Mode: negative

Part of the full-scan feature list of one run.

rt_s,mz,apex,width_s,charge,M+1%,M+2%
969,221.801,6.1e0,11,-,-,-
970,148.898,1.3e1,13,-,-,-
970,190.892,1.3e1,6,-,-,-
970,188.886,9.1e0,7,-,-,-
971,100.968,1.0e1,11,-,-,-
971,125.903,7.1e0,11,-,-,-
972,683.512,4.1e0,10,-,-,-
973,176.847,1.9e1,8,-,-,-
973,246.821,9.1e0,9,-,-,-
974,161.893,2.0e1,33,-,-,-
974,169.879,1.6e1,11,-,-,-
974,123.907,1.0e1,9,-,-,-
974,340.753,5.1e0,11,-,-,-
975,925.240,2.5e1,6,-,-,-
975,182.860,1.1e1,10,-,-,-
976,118.929,1.9e1,60,-,-,-
976,146.896,1.8e1,14,-,-,-
976,264.780,4.8e0,5,-,-,-
977,280.779,1.2e1,8,-,-,-
977,637.141,1.0e1,8,-,-,-
978,433.327,6.1e0,9,-,-,-
979,144.889,2.1e1,11,-,-,-
979,279.781,6.1e0,5,-,-,-
979,795.179,5.1e0,8,-,-,-
980,218.828,1.5e1,29,-,-,-
980,300.784,5.1e0,7,-,-,-
980,248.827,4.1e0,8,-,-,-
981,201.859,2.5e1,9,-,-,-
981,805.205,8.3e0,8,-,-,-
981,222.848,8.1e0,7,-,-,-
981,442.709,3.0e0,11,-,-,-
983,176.841,1.5e1,12,-,-,-
983,235.822,7.2e0,8,-,-,-
983,185.873,5.1e0,10,-,-,-
984,397.216,1.0e1,6,-,-,-
984,183.857,5.1e0,7,-,-,-
984,174.862,4.1e0,8,-,-,-
985,260.821,7.1e0,14,-,-,-
985,190.888,5.9e0,11,-,-,-
986,142.887,1.7e1,7,-,-,-
